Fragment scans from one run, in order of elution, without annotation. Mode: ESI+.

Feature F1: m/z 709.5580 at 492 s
351.2523, 5%
353.2664, 100%
354.2688, 16%
379.2832, 70%
380.2885, 16%

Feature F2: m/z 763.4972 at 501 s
172.1429, 2%
184.0725, 8%
379.2807, 11%
405.2928, 7%
406.2882, 3%
406.3203, 2%
666.4410, 5%
720.4673, 2%
761.5493, 2%
763.4985, 100%

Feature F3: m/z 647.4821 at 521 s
147.1150, 6%
301.2179, 9%
333.2386, 11%
337.2350, 100%
338.2307, 15%
348.2353, 6%
365.1978, 6%
644.4548, 11%
645.4705, 31%
647.4832, 43%

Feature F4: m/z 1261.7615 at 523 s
204.0868, 11%
366.1395, 100%
367.1446, 15%

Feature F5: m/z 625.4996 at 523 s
81.0726, 5%
96.0571, 5%
123.1156, 5%
177.0567, 7%
279.2328, 5%
302.0836, 6%
540.0063, 17%
622.0280, 100%
623.0348, 22%
623.4109, 6%

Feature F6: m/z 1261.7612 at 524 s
186.0779, 5%
204.0852, 22%
366.1385, 100%
367.1417, 17%

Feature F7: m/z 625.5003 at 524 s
145.0998, 9%
261.2220, 6%
279.2330, 11%
393.9730, 7%
477.9854, 8%
539.9962, 8%
541.0041, 11%
621.9289, 9%
622.0318, 100%
623.0246, 36%

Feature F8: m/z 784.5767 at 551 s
133.0866, 6%
157.1208, 6%
162.1412, 7%
184.0731, 100%
185.0801, 12%
202.1155, 9%
213.1743, 6%
215.1636, 7%
545.3951, 7%
585.4372, 13%

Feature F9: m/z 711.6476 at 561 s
97.0890, 5%
115.0730, 8%
117.0973, 8%
132.1008, 9%
133.0836, 5%
135.1162, 5%
175.1331, 7%
367.2716, 11%
367.3159, 100%
368.3276, 15%

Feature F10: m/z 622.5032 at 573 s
135.1125, 13%
274.9349, 13%
351.9568, 17%
415.9799, 13%
455.9903, 19%
475.9936, 23%
477.9867, 31%
540.0123, 100%
541.0037, 18%
558.0171, 27%

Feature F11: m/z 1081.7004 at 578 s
126.0572, 4%
138.0538, 6%
186.0763, 11%
204.0842, 100%
205.0852, 10%
222.0987, 5%
259.2032, 5%
292.2018, 5%
366.1323, 8%
860.6179, 5%

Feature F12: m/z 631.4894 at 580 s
226.0429, 6%
321.2035, 11%
321.2389, 54%
322.2422, 9%
333.1128, 7%
333.2364, 100%
334.2319, 12%
335.2595, 9%
601.5101, 6%
631.4972, 15%

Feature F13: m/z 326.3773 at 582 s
184.2037, 13%
186.1864, 10%
186.2200, 100%
187.2283, 12%
326.3777, 84%

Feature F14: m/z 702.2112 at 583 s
223.0647, 38%
281.0522, 19%
285.0067, 21%
299.0592, 42%
355.0683, 100%
356.0666, 30%
357.0658, 18%
359.0352, 53%
371.0996, 30%
429.0875, 28%

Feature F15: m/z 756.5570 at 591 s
121.1056, 5%
145.1207, 4%
177.1130, 4%
183.1221, 4%
184.0759, 14%
190.9932, 4%
275.1852, 4%
393.2902, 4%
576.4766, 4%
756.5594, 100%

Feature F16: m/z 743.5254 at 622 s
115.0756, 26%
117.0910, 100%
157.1243, 47%
175.1305, 87%
233.1740, 67%
244.1650, 30%
326.3718, 27%
389.2483, 52%
447.2909, 56%
505.3339, 35%

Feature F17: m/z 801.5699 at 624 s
117.0905, 21%
157.1218, 19%
175.1310, 28%
186.1248, 11%
215.1469, 13%
233.1735, 28%
326.3768, 100%
327.3797, 30%
447.2925, 17%
563.3695, 13%

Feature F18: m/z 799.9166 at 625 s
115.0765, 9%
117.0893, 21%
157.1216, 15%
175.1330, 13%
233.1735, 12%
291.2168, 16%
326.3781, 100%
327.3799, 20%
505.3371, 9%
737.5009, 8%

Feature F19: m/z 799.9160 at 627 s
117.0899, 10%
157.1229, 29%
175.1332, 27%
233.1746, 17%
291.2172, 19%
326.3768, 100%
327.3795, 27%
447.2970, 9%
563.3744, 8%
621.4185, 8%

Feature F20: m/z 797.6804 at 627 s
99.0812, 10%
115.0764, 10%
117.0900, 10%
175.1349, 14%
233.1750, 28%
326.3156, 6%
326.3776, 100%
327.3793, 33%
737.5002, 7%
739.5165, 7%

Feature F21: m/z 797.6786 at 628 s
99.0784, 5%
117.0908, 14%
157.1235, 14%
175.1304, 16%
176.1355, 6%
233.1732, 11%
251.1881, 5%
326.3779, 100%
327.3771, 14%
389.2458, 5%

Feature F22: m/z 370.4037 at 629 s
184.2075, 47%
185.2085, 9%
212.2375, 93%
213.2370, 21%
228.2310, 11%
230.2484, 81%
231.2558, 11%
312.3630, 35%
313.3663, 9%
370.4031, 100%

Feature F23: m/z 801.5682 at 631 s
117.0904, 25%
175.1338, 19%
233.1765, 15%
326.3798, 100%
327.3807, 30%
332.3276, 16%
447.2878, 12%
505.3397, 18%
563.3679, 12%
795.5446, 12%

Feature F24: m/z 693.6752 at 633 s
282.1871, 6%
326.3775, 100%
327.3389, 6%
327.3820, 19%
328.3952, 7%
332.3260, 8%
332.3446, 12%
333.3327, 5%
389.2537, 5%
429.2192, 8%

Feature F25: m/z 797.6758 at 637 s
87.0422, 4%
115.0741, 7%
175.1312, 9%
326.3782, 100%
327.3819, 16%
447.2900, 6%
448.2903, 9%
505.3440, 13%
621.4243, 13%
795.5338, 5%

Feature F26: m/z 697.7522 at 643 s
326.2941, 4%
326.3784, 100%
327.3087, 5%
327.3592, 14%
327.3826, 16%
332.3389, 7%

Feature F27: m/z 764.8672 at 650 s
117.0899, 15%
159.1355, 7%
175.1381, 10%
326.3144, 8%
326.3777, 100%
327.3811, 17%
331.2408, 10%
409.7704, 9%
643.5286, 10%
737.4518, 9%

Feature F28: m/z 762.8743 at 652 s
99.0794, 13%
115.0779, 24%
117.0926, 24%
175.1340, 27%
215.1426, 15%
233.1734, 18%
326.3763, 100%
389.2641, 12%
447.2883, 14%
643.5282, 14%

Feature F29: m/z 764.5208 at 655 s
157.1234, 13%
175.1318, 8%
177.1163, 8%
326.3791, 100%
327.3804, 25%
389.2425, 10%
438.2855, 7%
447.3007, 10%
679.4456, 13%
737.5048, 8%

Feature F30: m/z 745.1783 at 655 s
99.0759, 5%
161.1166, 5%
173.1159, 6%
206.8878, 4%
233.1797, 10%
307.2672, 4%
326.3786, 100%
327.3805, 34%
583.5391, 5%
679.4594, 5%

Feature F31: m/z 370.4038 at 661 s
172.2064, 9%
184.2050, 28%
212.2375, 64%
213.2459, 11%
228.2293, 10%
230.2464, 69%
231.2582, 9%
310.3465, 9%
312.3656, 17%
370.4035, 100%

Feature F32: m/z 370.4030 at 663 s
86.0980, 6%
172.2050, 8%
184.2045, 19%
212.2371, 50%
213.2423, 14%
228.2297, 19%
230.2426, 60%
310.3372, 6%
312.3600, 21%
370.4001, 100%

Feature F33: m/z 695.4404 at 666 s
160.1449, 5%
326.3322, 8%
326.3801, 100%
327.3776, 23%
332.3326, 12%
333.3372, 6%
637.4716, 20%
638.4819, 18%

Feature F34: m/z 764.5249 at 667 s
117.0915, 24%
175.1320, 17%
233.1765, 17%
255.1573, 18%
326.3808, 100%
327.3830, 28%
447.2970, 24%
563.3878, 17%
637.4814, 90%
638.4880, 28%

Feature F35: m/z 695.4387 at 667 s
80.9489, 7%
107.9644, 4%
326.3767, 100%
327.3870, 11%
332.3430, 5%
357.2364, 5%
637.4866, 22%
638.4858, 9%

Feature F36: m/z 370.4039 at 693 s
184.2089, 21%
212.2362, 59%
214.2431, 5%
228.2364, 8%
230.2472, 63%
231.2558, 8%
310.3519, 7%
312.3576, 21%
313.3680, 5%
370.4021, 100%

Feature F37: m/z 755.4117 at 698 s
157.1244, 9%
175.0944, 6%
233.1766, 9%
612.4122, 5%
639.4334, 8%
639.4993, 100%
640.4909, 31%
641.5187, 10%
642.4660, 6%
663.4327, 5%

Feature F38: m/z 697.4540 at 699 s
80.9474, 20%
82.9414, 9%
239.0983, 8%
326.3357, 7%
326.3768, 37%
327.3781, 7%
404.7484, 7%
638.9080, 7%
639.4969, 100%
640.5015, 36%

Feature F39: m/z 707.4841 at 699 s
162.0484, 5%
223.1779, 5%
359.2614, 9%
445.2050, 7%
639.4980, 100%
640.4951, 40%
641.5095, 14%

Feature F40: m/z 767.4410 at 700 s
326.3782, 12%
337.2753, 5%
359.2562, 8%
485.0345, 4%
639.4948, 100%
640.3911, 4%
640.4988, 46%
641.5051, 16%
642.4976, 4%
764.5347, 8%

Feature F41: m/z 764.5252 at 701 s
101.0726, 7%
117.0903, 9%
157.1241, 10%
175.1326, 9%
233.1747, 8%
447.2856, 7%
505.3348, 6%
639.4943, 100%
640.5012, 25%
737.4960, 8%

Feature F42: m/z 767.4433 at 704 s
101.0703, 15%
306.2346, 4%
326.3706, 11%
359.2519, 4%
401.2202, 4%
622.4162, 4%
639.4910, 100%
640.4988, 53%
641.4973, 9%

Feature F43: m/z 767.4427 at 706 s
101.0719, 14%
216.9187, 5%
261.0877, 5%
326.3801, 6%
449.3040, 5%
639.3702, 6%
639.4924, 100%
640.5001, 57%
641.4521, 7%
641.5052, 5%

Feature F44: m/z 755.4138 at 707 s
135.0068, 7%
140.9014, 12%
187.1314, 7%
283.1821, 7%
337.2627, 7%
639.4306, 9%
639.4939, 100%
640.5063, 33%
641.4944, 8%
685.4442, 7%

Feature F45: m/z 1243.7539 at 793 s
126.0541, 5%
186.0765, 11%
204.0826, 20%
205.0922, 6%
366.0609, 8%
366.1420, 100%
367.1419, 18%
860.5746, 5%
1067.6112, 5%
1226.7366, 5%

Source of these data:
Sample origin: Mus musculus
Acquired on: maXis
Preparation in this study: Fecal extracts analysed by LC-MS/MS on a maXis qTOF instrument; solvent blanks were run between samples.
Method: maXis qTOF, LC-MS/MS
Time: 24 hours
Material: feces
Treatment: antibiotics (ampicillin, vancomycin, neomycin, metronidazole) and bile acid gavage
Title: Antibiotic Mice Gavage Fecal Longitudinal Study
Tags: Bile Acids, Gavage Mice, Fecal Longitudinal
